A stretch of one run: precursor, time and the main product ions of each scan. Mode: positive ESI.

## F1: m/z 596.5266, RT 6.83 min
319.0697 (11), 359.0508 (5), 375.0417 (5), 377.0736 (4), 393.0381 (4), 401.1064 (6), 419.0585 (62), 420.0883 (19), 421.0782 (4), 436.0696 (21), 437.1043 (27), 438.0729 (5), 461.1510 (5), 479.0974 (100), 480.0854 (21), 497.1171 (19), 498.1890 (7), 500.1454 (6), 516.2000 (5), 518.2125 (13), 519.2201 (4), 536.1993 (50), 537.1843 (16), 550.3448 (4), 560.1836 (13), 561.1954 (5), 578.2534 (13), 579.1808 (5)

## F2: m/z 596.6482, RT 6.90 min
318.9717 (8), 401.0485 (5), 408.0237 (7), 419.1065 (49), 420.0576 (12), 421.0613 (6), 436.0569 (5), 437.0945 (9), 447.1406 (17), 448.0519 (6), 464.1202 (5), 465.1366 (15), 472.1226 (10), 479.0912 (22), 480.1040 (6), 490.0922 (10), 497.0538 (7), 507.1515 (100), 508.1311 (45), 509.1577 (13), 516.1403 (8), 518.0872 (5), 525.0829 (7), 536.2354 (10), 560.2349 (22), 561.2155 (6), 578.2570 (16), 579.2476 (8)

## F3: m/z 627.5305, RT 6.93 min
187.9280 (18), 202.8035 (12), 202.9991 (20), 220.9594 (12), 278.8030 (14), 429.0407 (24), 446.0660 (27), 447.0759 (85), 448.0371 (33), 449.1125 (100), 450.0269 (9), 507.9294 (53), 510.2303 (16), 511.1428 (11), 512.1127 (32), 512.9283 (10), 515.0297 (15), 524.3342 (10), 537.8370 (10), 550.9930 (13), 553.8805 (10), 563.1467 (10), 591.0842 (13), 592.1686 (16), 608.1802 (23), 609.1366 (69), 610.1427 (54), 612.4006 (15)

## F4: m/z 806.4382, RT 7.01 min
411.9292 (41), 412.9195 (39), 413.9317 (63), 429.9277 (41), 430.9420 (20), 434.5135 (26), 435.9828 (20), 471.9663 (49), 489.9677 (53), 656.1789 (20), 664.2040 (31), 674.2563 (45), 675.3161 (24), 676.1926 (29), 682.1491 (23), 686.3304 (28), 692.2488 (74), 694.1854 (23), 704.2307 (56), 705.2808 (29), 722.2313 (82), 723.2198 (37), 740.2547 (67), 741.2870 (23), 752.2902 (20), 771.2680 (35), 788.2024 (100), 789.3115 (56)

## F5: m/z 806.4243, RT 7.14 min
310.0038 (36), 395.8516 (46), 397.7756 (36), 399.1285 (52), 411.8996 (70), 412.9113 (44), 413.9817 (44), 429.9320 (51), 471.8949 (70), 489.8988 (42), 636.1699 (33), 664.2999 (33), 674.2267 (59), 675.3123 (50), 677.0911 (31), 682.2505 (62), 692.2297 (36), 704.2502 (48), 705.2900 (48), 722.1899 (100), 740.2624 (73), 741.3067 (51), 753.2255 (40), 759.2928 (36), 770.2405 (35), 771.2648 (69), 788.1861 (84), 789.2051 (66)

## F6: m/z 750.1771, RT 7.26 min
295.1455 (3), 355.8973 (3), 360.3665 (4), 370.9347 (5), 372.0042 (3), 373.0710 (4), 373.3162 (3), 373.9969 (100), 374.9861 (26), 378.1051 (3), 404.6807 (4), 409.9699 (5), 507.3360 (4), 539.0847 (3), 612.2543 (6), 633.1653 (4), 651.1157 (3), 666.1162 (4), 666.3712 (5), 703.1520 (3), 712.2344 (13), 713.5220 (3), 714.2149 (3), 715.3246 (4), 718.1018 (3), 731.1628 (3), 732.4318 (7), 733.4245 (5)

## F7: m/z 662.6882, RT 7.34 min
220.9882 (6), 232.9664 (12), 255.9659 (11), 283.9533 (10), 301.9862 (11), 305.1295 (24), 315.1461 (8), 343.1213 (15), 360.0502 (6), 361.0812 (57), 362.1243 (14), 412.0622 (7), 430.0772 (12), 501.1675 (14), 502.1595 (8), 504.1358 (6), 522.1556 (8), 571.2565 (12), 572.2871 (8), 589.2335 (7), 616.2802 (13), 617.2449 (7), 618.3434 (13), 626.2770 (22), 627.3233 (9), 644.2798 (100), 645.2564 (37), 646.2237 (6)

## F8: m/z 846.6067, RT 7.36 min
449.9205 (24), 450.9614 (30), 451.9845 (17), 468.0061 (22), 509.9981 (100), 511.0313 (41), 521.9800 (19), 523.0002 (17), 524.0465 (22), 539.0256 (49), 540.0298 (87), 540.9900 (24), 552.0378 (53), 553.0161 (29), 696.3004 (25), 722.3596 (21), 726.2334 (18), 734.3310 (31), 735.2697 (15), 738.2699 (19), 762.2633 (61), 763.2576 (28), 780.2990 (83), 781.2577 (40), 798.3465 (28), 799.3757 (21), 828.2719 (50), 829.3123 (20)

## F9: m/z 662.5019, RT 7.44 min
232.9911 (21), 255.9678 (16), 283.9133 (22), 287.1744 (10), 301.9055 (9), 303.1089 (16), 305.0850 (26), 343.0047 (11), 360.0750 (22), 361.0961 (86), 362.1618 (18), 380.1162 (8), 429.0861 (10), 494.9711 (8), 501.1003 (18), 551.1686 (17), 571.2478 (27), 572.1737 (13), 581.0743 (11), 589.2640 (11), 615.1262 (9), 616.2759 (16), 618.3793 (14), 626.1241 (10), 627.2309 (18), 643.2939 (85), 644.2913 (100), 645.1793 (14)

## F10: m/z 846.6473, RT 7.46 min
399.0085 (31), 414.9438 (29), 450.9812 (29), 470.9286 (32), 481.9182 (35), 483.9594 (26), 510.0029 (100), 538.9471 (38), 539.9941 (35), 552.9886 (29), 708.2725 (38), 722.0853 (38), 727.1495 (26), 752.3149 (29), 755.0236 (26), 762.2761 (31), 770.3113 (36), 771.3107 (43), 778.4911 (29), 780.3190 (66), 781.3800 (49), 797.3850 (38), 798.2809 (37), 810.3595 (61), 811.3968 (40), 828.3989 (45), 829.0401 (35), 829.3210 (27)

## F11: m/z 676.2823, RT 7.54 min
227.9281 (7), 246.9010 (21), 247.0769 (15), 269.8674 (11), 297.9881 (14), 303.0645 (16), 303.9947 (9), 339.0531 (8), 360.0656 (10), 360.8237 (9), 361.1151 (13), 378.9602 (11), 402.2629 (8), 415.9616 (10), 465.9269 (9), 497.1280 (9), 513.0776 (22), 514.1339 (10), 515.1202 (17), 520.1694 (13), 555.2093 (10), 556.1843 (7), 560.3037 (7), 610.3229 (13), 629.2183 (8), 656.2578 (100), 657.3412 (45), 658.2802 (67)

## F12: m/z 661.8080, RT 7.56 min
232.8665 (14), 255.9867 (15), 265.2092 (15), 282.1126 (63), 282.9319 (17), 284.8723 (12), 303.1368 (17), 325.0714 (24), 342.9778 (54), 343.9221 (20), 360.9891 (46), 362.0167 (27), 378.9848 (20), 430.1391 (14), 452.0839 (18), 480.9167 (20), 495.1642 (31), 520.0414 (14), 551.2268 (34), 607.0914 (13), 607.4219 (28), 624.1830 (12), 625.1633 (13), 641.9377 (15), 642.2764 (100), 643.2278 (39), 644.1346 (22), 645.4094 (14)

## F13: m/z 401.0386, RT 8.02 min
115.0216 (19), 127.9579 (10), 141.0823 (45), 158.0741 (29), 158.9798 (3), 169.0844 (12), 170.1107 (5), 181.0845 (34), 204.0567 (10), 234.0205 (15), 243.0215 (22), 266.0515 (9), 355.8860 (2), 357.8344 (13), 383.1340 (65), 384.0413 (100)

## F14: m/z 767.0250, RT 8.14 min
272.3026 (6), 310.9281 (9), 312.1469 (8), 313.9609 (8), 356.7719 (6), 381.2408 (6), 386.9687 (6), 398.9682 (11), 400.9715 (100), 401.9925 (28), 403.0530 (13), 432.8971 (7), 521.1298 (6), 594.6157 (7), 600.1936 (8), 603.0564 (10), 677.0222 (6), 691.8032 (15), 701.4596 (10), 701.9917 (6), 707.3033 (9), 729.3995 (9), 730.4564 (8), 732.2922 (6), 747.3602 (7), 748.2538 (6), 748.8656 (8), 750.6168 (8)

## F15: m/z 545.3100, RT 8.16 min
247.8654 (13), 254.9050 (16), 262.8905 (18), 329.0219 (13), 334.7490 (20), 336.8607 (15), 338.9043 (40), 339.8718 (15), 349.9601 (16), 352.8372 (99), 353.8585 (22), 354.8895 (83), 355.9611 (52), 375.1909 (29), 382.9968 (68), 383.9865 (15), 420.9490 (22), 460.0219 (22), 465.0578 (19), 483.0888 (59), 483.9785 (53), 485.0110 (28), 500.0221 (15), 516.2406 (16), 525.3818 (26), 526.1461 (21), 527.0334 (100), 527.9938 (18)

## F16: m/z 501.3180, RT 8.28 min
191.0641 (5), 207.8853 (5), 290.8528 (2), 294.8834 (4), 308.8584 (100), 309.8576 (17), 310.8727 (67), 311.8997 (9), 336.8887 (4), 350.9448 (2), 483.0050 (31), 484.0368 (8)

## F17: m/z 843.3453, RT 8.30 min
293.9281 (13), 401.0468 (100), 401.9749 (21), 427.8577 (11), 429.0247 (14), 430.8970 (11), 460.9970 (11), 463.0426 (41), 464.0739 (23), 465.0620 (65), 466.0776 (24), 481.1159 (13), 489.9725 (19), 491.9575 (17), 507.9887 (19), 617.9909 (11), 730.9912 (15), 736.2465 (14), 764.3576 (12), 777.2148 (11), 779.2667 (13), 795.4245 (25), 796.3735 (12), 806.6981 (12), 807.2543 (19), 823.2585 (18), 824.3137 (33), 825.1873 (15)

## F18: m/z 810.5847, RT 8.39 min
401.0277 (9), 413.9385 (9), 429.0520 (14), 430.0149 (17), 431.9630 (6), 432.9784 (8), 491.9831 (20), 492.9640 (9), 522.0275 (35), 534.0139 (9), 668.2113 (8), 678.2433 (9), 679.2875 (7), 708.2368 (7), 716.2609 (8), 721.2376 (6), 722.3121 (100), 723.2609 (38), 726.2705 (6), 734.3051 (6), 744.2562 (19), 745.2888 (7), 756.3292 (7), 762.3134 (14), 763.2800 (10), 774.3174 (7), 780.2911 (10), 792.2756 (10)

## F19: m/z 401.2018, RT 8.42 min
146.0312 (3), 208.8031 (77), 259.9581 (16), 285.1481 (31), 295.9278 (20), 340.8967 (35), 346.9266 (14), 354.1767 (14), 371.0536 (48), 383.1154 (100), 384.0458 (49)

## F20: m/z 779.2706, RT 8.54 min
257.1469 (5), 320.0651 (5), 363.1159 (8), 399.0105 (18), 399.9756 (16), 400.9886 (100), 401.9923 (35), 422.8347 (5), 454.9907 (6), 468.9836 (8), 481.1789 (5), 483.0435 (15), 487.0060 (10), 499.9727 (6), 501.0392 (52), 502.0784 (7), 506.2405 (7), 521.1158 (7), 592.1770 (4), 719.1690 (8), 720.4905 (6), 726.4595 (8), 729.3970 (6), 759.1167 (5), 760.2683 (6), 760.4153 (6), 761.3436 (33), 762.4045 (74)

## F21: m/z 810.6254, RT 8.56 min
399.6782 (17), 431.9170 (25), 432.7867 (35), 491.6817 (18), 491.9803 (35), 492.9323 (28), 508.0192 (18), 522.0205 (39), 542.9911 (17), 645.3519 (19), 655.4297 (20), 679.2340 (18), 694.1166 (20), 696.4595 (19), 722.2626 (100), 723.2890 (33), 738.1538 (17), 744.1627 (39), 744.4706 (38), 763.3824 (26), 766.3915 (29), 775.1763 (26), 777.4374 (23), 791.2134 (25), 791.3532 (24), 792.3232 (44), 793.0514 (25), 793.2415 (19)

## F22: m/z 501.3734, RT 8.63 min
179.8031 (5), 191.1166 (8), 248.9282 (5), 280.8344 (5), 294.9835 (21), 303.8032 (6), 305.0167 (10), 307.0076 (5), 310.8923 (65), 311.8881 (7), 312.8966 (5), 318.8892 (22), 320.8521 (7), 334.8771 (8), 336.8908 (5), 376.8969 (7), 381.0039 (13), 413.9594 (7), 421.1154 (5), 436.9907 (13), 451.0851 (6), 452.3070 (7), 470.3195 (12), 472.1153 (5), 482.2325 (6), 483.0515 (100), 484.0526 (45), 484.4440 (6)

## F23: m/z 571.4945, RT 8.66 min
173.0204 (10), 196.9947 (9), 214.9969 (10), 236.0531 (9), 236.9649 (17), 241.9592 (12), 250.9508 (18), 265.0200 (45), 265.9864 (44), 267.0038 (70), 268.9737 (22), 293.0219 (18), 319.1469 (11), 337.0731 (10), 391.0742 (100), 392.0727 (30), 393.0711 (53), 408.9512 (18), 410.9915 (10), 430.9810 (10), 454.1343 (23), 455.9912 (11), 503.0874 (13), 530.5026 (13), 552.1213 (10), 553.1278 (33), 554.2902 (15), 555.7719 (12)

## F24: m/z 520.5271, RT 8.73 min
183.9619 (100), 184.9280 (5), 502.1790 (88), 503.1529 (26)

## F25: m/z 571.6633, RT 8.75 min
211.2406 (14), 211.9280 (15), 235.9592 (21), 265.0330 (47), 266.0215 (14), 281.0079 (15), 288.8970 (18), 306.9720 (21), 316.9279 (16), 321.0418 (22), 322.1194 (14), 331.8038 (35), 335.1782 (27), 366.0910 (24), 375.2798 (23), 383.1107 (36), 391.0766 (100), 392.0818 (19), 401.9926 (14), 408.8656 (17), 409.1231 (13), 473.2338 (20), 525.1805 (16), 525.9907 (14), 535.0604 (18), 546.8994 (14), 552.9606 (18), 553.8663 (23)

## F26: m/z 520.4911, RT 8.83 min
183.9546 (100), 184.9761 (5), 460.9905 (2), 502.1714 (52), 503.1534 (12), 503.9930 (3)

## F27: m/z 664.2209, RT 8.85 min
251.9257 (37), 252.9029 (5), 323.2413 (4), 359.1033 (5), 377.1158 (4), 377.4337 (4), 421.0539 (5), 446.8698 (6), 522.0632 (4), 522.5571 (4), 523.3163 (7), 543.2479 (5), 546.2494 (100), 546.9804 (5), 547.2119 (19), 548.2309 (24), 549.2110 (5), 552.0685 (5), 565.1492 (4), 607.3185 (18), 616.1490 (6), 617.2290 (4), 628.2417 (4), 634.2292 (5), 644.3020 (30), 645.3317 (14), 646.2969 (27), 647.2616 (6)

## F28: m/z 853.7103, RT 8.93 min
398.1578 (69), 409.1157 (42), 477.9984 (67), 488.9306 (45), 489.2147 (45), 522.0535 (40), 535.9283 (39), 568.8254 (38), 602.1158 (43), 643.1470 (51), 669.2415 (53), 707.4335 (70), 715.0557 (46), 736.3654 (54), 764.2408 (43), 766.0530 (62), 774.5573 (40), 777.3030 (37), 792.2802 (100), 807.2242 (78), 807.5198 (54), 808.4398 (40), 814.2873 (37), 834.0917 (55), 834.3429 (60), 835.2277 (38), 835.5368 (53), 836.3047 (49)

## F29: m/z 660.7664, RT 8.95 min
232.8796 (4), 234.0341 (11), 251.8388 (4), 287.0515 (4), 355.2719 (3), 370.9906 (3), 380.7802 (4), 394.0201 (3), 399.1158 (3), 428.9902 (3), 465.0175 (5), 465.9236 (3), 490.1496 (3), 499.2793 (4), 501.1532 (4), 546.2277 (12), 578.0294 (3), 578.9946 (5), 588.9904 (3), 608.2467 (3), 616.2333 (8), 621.6165 (4), 626.1335 (3), 641.1856 (6), 642.0085 (3), 642.2466 (4), 643.3173 (25), 644.3101 (100)

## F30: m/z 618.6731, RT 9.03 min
197.9355 (11), 232.9504 (77), 255.9431 (22), 261.0760 (90), 262.0887 (11), 283.8969 (12), 299.0650 (21), 317.1032 (42), 317.9763 (14), 335.0941 (48), 358.1999 (20), 377.9353 (13), 386.0465 (64), 387.0819 (16), 433.9474 (13), 439.0850 (38), 451.9679 (19), 457.0599 (56), 458.1579 (13), 478.1473 (45), 479.1985 (16), 554.0743 (12), 572.1823 (30), 582.1082 (13), 583.2347 (16), 600.2853 (100), 601.2938 (50), 602.2952 (22)

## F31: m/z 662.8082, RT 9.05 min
232.9215 (8), 313.0853 (7), 339.9905 (5), 402.2290 (5), 413.1378 (5), 415.9495 (7), 430.1210 (6), 482.9791 (7), 495.0864 (5), 532.8685 (7), 546.1658 (5), 547.1655 (6), 551.1452 (10), 551.3885 (5), 552.1285 (4), 574.3602 (5), 598.2842 (7), 606.3345 (5), 607.2410 (11), 608.2119 (12), 616.2986 (6), 620.2822 (7), 643.2745 (6), 644.2464 (100), 644.3477 (15), 645.2728 (47), 646.3409 (20), 647.1759 (8)

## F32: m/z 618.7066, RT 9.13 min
232.9562 (31), 261.0588 (100), 262.1228 (22), 296.8653 (18), 317.0889 (75), 341.9664 (27), 360.0551 (19), 377.1780 (26), 383.0228 (17), 387.7717 (19), 388.1207 (46), 435.9984 (17), 441.1153 (24), 457.0273 (26), 458.0126 (18), 458.8484 (36), 469.0840 (20), 516.9282 (22), 531.0823 (17), 535.1468 (17), 537.0216 (17), 537.2130 (22), 545.9595 (23), 564.1465 (19), 574.2877 (26), 599.2061 (31), 600.2700 (89), 602.2942 (28)

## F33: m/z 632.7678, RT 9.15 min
228.9572 (15), 246.9493 (100), 247.9112 (11), 260.9786 (43), 261.1530 (22), 262.0211 (17), 269.9214 (20), 316.9833 (22), 335.0757 (29), 368.0695 (18), 376.1106 (13), 386.0780 (21), 422.0544 (12), 453.0537 (29), 454.0984 (11), 460.0288 (13), 465.9951 (14), 471.1021 (62), 472.0890 (23), 473.1554 (19), 478.1267 (29), 512.0543 (13), 549.0740 (15), 586.2789 (17), 588.2643 (13), 614.1721 (62), 614.3458 (27), 615.2101 (35)

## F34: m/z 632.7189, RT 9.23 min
246.8805 (55), 261.0492 (57), 318.0646 (74), 356.0534 (26), 377.1779 (28), 385.7935 (32), 387.0808 (36), 455.2112 (74), 459.5186 (30), 460.1787 (48), 465.8035 (30), 470.2744 (43), 470.8974 (43), 478.0973 (53), 479.1656 (39), 490.8969 (38), 515.2189 (57), 516.1816 (41), 517.2450 (34), 522.1166 (27), 529.0543 (31), 533.1353 (41), 595.1760 (33), 596.0532 (35), 598.0298 (45), 614.2878 (100), 615.3093 (35), 616.2511 (66)

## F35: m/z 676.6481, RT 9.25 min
246.9279 (14), 319.0738 (26), 346.0229 (20), 380.9348 (25), 400.9611 (14), 407.0443 (17), 428.0532 (27), 484.7545 (21), 507.2404 (21), 515.1605 (25), 543.1157 (18), 546.3174 (26), 555.3342 (14), 559.2246 (34), 595.1534 (34), 603.2211 (15), 615.3030 (16), 616.1037 (17), 617.2225 (17), 632.3511 (18), 642.2479 (22), 657.2895 (43), 658.2472 (100), 659.1702 (58), 659.3253 (15), 660.3311 (64), 667.2720 (16), 675.0981 (21)

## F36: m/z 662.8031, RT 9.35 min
232.9897 (15), 234.9289 (3), 255.9501 (3), 305.1790 (4), 344.0006 (4), 407.9671 (8), 412.0360 (3), 414.0489 (4), 430.0375 (6), 495.2014 (3), 501.2287 (3), 522.0724 (3), 546.3145 (3), 551.1810 (5), 555.0870 (3), 558.3033 (3), 607.3297 (5), 616.2577 (3), 618.1698 (4), 620.5530 (3), 627.3728 (4), 630.3030 (3), 634.2298 (3), 643.5058 (3), 644.2677 (100), 645.2956 (27), 646.3016 (28), 647.1875 (4)

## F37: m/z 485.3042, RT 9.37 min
159.9914 (4), 161.0304 (3), 191.0043 (4), 191.9372 (5), 193.9529 (10), 264.8922 (11), 278.8797 (3), 285.9094 (3), 292.8630 (32), 293.8716 (3), 294.8649 (100), 295.8990 (17), 306.8944 (8), 307.2016 (3), 320.8890 (17), 325.0207 (5), 332.8860 (5), 334.9188 (5), 348.9356 (5), 356.0302 (6), 360.9297 (3), 374.8441 (4), 375.8075 (4), 381.9532 (20), 383.0821 (8), 409.9133 (5), 466.1449 (3), 467.0743 (4)

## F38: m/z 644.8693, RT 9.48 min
232.9861 (90), 246.9404 (12), 287.1132 (70), 311.0458 (12), 324.9684 (15), 343.0883 (25), 361.1076 (45), 384.0700 (27), 394.0054 (12), 412.0751 (50), 414.0530 (15), 452.0211 (18), 465.1586 (18), 483.0999 (37), 485.1659 (15), 501.0841 (17), 503.9475 (12), 504.2134 (13), 527.1321 (13), 564.0731 (14), 598.2123 (15), 600.2651 (12), 602.3898 (37), 608.2335 (13), 616.3493 (19), 626.2657 (100), 627.2377 (24), 628.2283 (33)

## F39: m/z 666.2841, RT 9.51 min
251.9053 (12), 258.9478 (7), 271.1799 (12), 286.9361 (24), 289.0655 (50), 304.9915 (9), 327.1533 (16), 344.1090 (60), 344.9724 (11), 362.1627 (100), 363.1454 (19), 378.0222 (6), 391.9218 (7), 407.9750 (7), 474.9945 (8), 485.2390 (11), 523.1422 (72), 524.2629 (39), 525.1541 (53), 536.2424 (6), 552.2026 (7), 605.2867 (7), 608.1887 (7), 628.2631 (6), 646.3304 (34), 647.2979 (24), 648.2828 (23), 649.2562 (10)

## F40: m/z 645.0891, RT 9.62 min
191.1008 (12), 228.9690 (14), 232.9398 (45), 246.9563 (39), 287.0205 (34), 308.9200 (14), 310.9495 (15), 325.0795 (19), 368.0182 (18), 382.9087 (21), 386.0049 (31), 386.9913 (12), 396.1310 (27), 411.9998 (11), 414.0558 (64), 435.9500 (28), 453.9819 (20), 465.0584 (21), 467.0476 (25), 485.2166 (25), 528.2095 (17), 539.1404 (11), 557.3089 (17), 582.1293 (12), 600.2796 (29), 602.3311 (13), 627.2943 (27), 628.2589 (100)

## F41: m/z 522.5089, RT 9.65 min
183.9605 (53), 184.9209 (3), 207.0882 (10), 270.0219 (2), 322.8969 (3), 325.0220 (4), 325.9286 (5), 356.1470 (3), 414.1179 (2), 417.2424 (5), 441.0219 (3), 461.8383 (4), 469.1153 (3), 502.9593 (2), 504.1694 (100), 505.2513 (45), 506.1278 (4)

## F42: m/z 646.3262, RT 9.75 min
232.9295 (50), 246.9022 (29), 273.9963 (22), 290.9904 (47), 310.9521 (47), 321.9379 (64), 355.0677 (32), 378.7733 (20), 380.8815 (19), 395.8240 (19), 396.0750 (21), 396.8341 (23), 412.0348 (19), 414.0714 (45), 435.8690 (30), 480.1780 (25), 528.2729 (39), 541.8662 (22), 544.0337 (21), 557.5776 (26), 563.9594 (20), 583.2408 (37), 593.2727 (26), 622.3525 (23), 624.1918 (19), 627.2072 (45), 628.2382 (99), 629.2579 (100)

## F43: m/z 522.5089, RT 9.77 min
183.9483 (20), 184.8966 (10), 186.1470 (23), 213.8062 (13), 242.7798 (30), 244.8029 (15), 264.0248 (11), 300.0533 (17), 327.3979 (10), 338.9597 (17), 349.9280 (10), 377.1156 (22), 399.9906 (27), 400.9775 (63), 401.8968 (12), 407.1156 (20), 451.9911 (14), 478.1468 (16), 486.8029 (16), 488.0008 (19), 490.9302 (32), 499.4604 (14), 503.2473 (44), 504.1454 (100), 504.3690 (17), 504.8100 (12), 505.1953 (29), 506.8964 (19)

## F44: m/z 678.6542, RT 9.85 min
246.9867 (27), 289.1085 (47), 291.0482 (12), 315.9143 (13), 327.2548 (8), 345.2373 (7), 396.9697 (8), 414.1334 (12), 431.8644 (9), 432.1089 (27), 438.8927 (7), 465.9552 (8), 483.0619 (7), 499.2103 (18), 500.2147 (10), 517.1110 (21), 518.1960 (9), 519.1238 (15), 537.0953 (14), 617.1367 (9), 632.3614 (13), 633.2725 (8), 642.2189 (22), 643.3082 (17), 659.2880 (15), 660.2777 (100), 661.3051 (99), 662.3198 (21)

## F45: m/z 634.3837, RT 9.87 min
214.9500 (9), 219.9700 (17), 232.9927 (41), 246.2482 (14), 262.8746 (11), 289.1309 (19), 291.0471 (11), 325.1490 (10), 335.0180 (22), 335.9059 (10), 353.0432 (12), 384.1699 (20), 395.0468 (11), 397.0469 (9), 401.1686 (12), 402.1788 (22), 402.9554 (15), 406.8344 (14), 489.1193 (9), 491.0183 (10), 554.1738 (18), 572.8751 (8), 588.1805 (16), 616.2580 (58), 616.9217 (9), 617.3186 (100), 618.1844 (30), 618.4698 (11)

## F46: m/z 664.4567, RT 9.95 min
247.0730 (4), 251.9095 (10), 271.1050 (14), 272.0496 (3), 289.1103 (35), 290.1438 (7), 299.0556 (4), 311.1035 (3), 327.0631 (5), 344.1575 (37), 345.0776 (13), 362.1062 (100), 363.1076 (24), 377.1165 (10), 395.1548 (7), 396.0227 (2), 523.2883 (4), 524.3015 (2), 543.2130 (2), 551.1685 (2), 582.1006 (2), 607.2870 (8), 617.0468 (2), 628.3787 (2), 644.2925 (3), 645.0460 (5), 646.2383 (11), 647.2375 (4)

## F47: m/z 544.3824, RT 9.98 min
174.9567 (10), 185.0354 (5), 186.9353 (6), 201.0530 (4), 214.9703 (6), 239.0940 (5), 251.0329 (8), 269.9942 (5), 274.1188 (4), 285.0389 (4), 304.8752 (5), 311.1720 (7), 350.8949 (14), 352.8964 (13), 369.1180 (5), 376.2013 (4), 377.0976 (100), 378.1478 (19), 379.0062 (5), 393.1457 (29), 410.9504 (4), 411.1864 (16), 412.2275 (10), 510.0136 (9), 525.1109 (17), 526.1069 (11), 528.1948 (5), 529.0814 (11)

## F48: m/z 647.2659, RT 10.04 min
232.9753 (80), 256.0030 (15), 271.0862 (12), 284.0221 (12), 289.1429 (100), 290.1155 (17), 345.1137 (34), 363.0356 (24), 370.1209 (17), 386.0751 (9), 388.1308 (11), 396.0776 (9), 414.0845 (41), 415.1411 (13), 416.1116 (32), 436.0040 (21), 451.9813 (10), 453.9745 (12), 485.1591 (27), 487.1454 (17), 506.1711 (24), 514.1217 (12), 531.2539 (10), 600.2939 (12), 602.3351 (15), 628.2925 (79), 629.3109 (38), 630.3010 (43)

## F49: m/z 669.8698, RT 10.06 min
255.0194 (3), 264.9820 (3), 277.9801 (4), 323.9487 (7), 349.9351 (5), 350.9583 (8), 351.9962 (3), 385.1198 (5), 405.9780 (9), 407.9984 (9), 410.1349 (5), 436.1328 (3), 437.1437 (3), 438.0392 (3), 453.1114 (3), 455.1862 (2), 507.1898 (8), 508.1669 (2), 509.1962 (4), 525.2482 (100), 526.2295 (32), 527.2300 (77), 528.2399 (23), 553.1990 (9), 581.1847 (5), 640.2881 (2), 650.2700 (3)

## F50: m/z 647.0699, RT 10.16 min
215.0075 (14), 223.2329 (9), 232.9882 (73), 255.9697 (18), 283.9648 (13), 289.1225 (94), 290.1176 (11), 327.1296 (18), 345.1116 (25), 363.1057 (35), 364.0687 (9), 377.9813 (9), 414.0675 (65), 415.0236 (10), 416.1225 (16), 452.0219 (11), 467.0962 (19), 468.1384 (9), 485.1109 (32), 486.1725 (16), 487.1544 (10), 506.1104 (16), 582.3255 (14), 600.2989 (24), 610.1410 (13), 628.2781 (100), 629.2958 (50), 630.2814 (9)

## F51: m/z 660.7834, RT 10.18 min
246.9946 (79), 270.0285 (6), 271.0435 (8), 289.1415 (69), 290.1731 (14), 298.0006 (12), 327.0741 (6), 345.1012 (22), 346.1431 (6), 363.1148 (25), 364.1228 (7), 386.1371 (15), 392.0884 (5), 396.1018 (6), 414.1044 (41), 415.0465 (9), 466.0247 (7), 481.1622 (16), 482.1684 (10), 499.2094 (47), 500.2036 (22), 506.1606 (41), 507.2028 (10), 614.3511 (17), 624.2777 (6), 642.3127 (100), 643.2770 (31), 644.3481 (8)

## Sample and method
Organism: Fungi
Mass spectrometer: amaZon X
Preparation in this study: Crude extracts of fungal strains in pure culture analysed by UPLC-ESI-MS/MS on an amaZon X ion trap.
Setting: root endosphere isolate
Method: UPLC-ESI-MS/MS, amaZon X
Material: crude extract of pure fungal culture
Data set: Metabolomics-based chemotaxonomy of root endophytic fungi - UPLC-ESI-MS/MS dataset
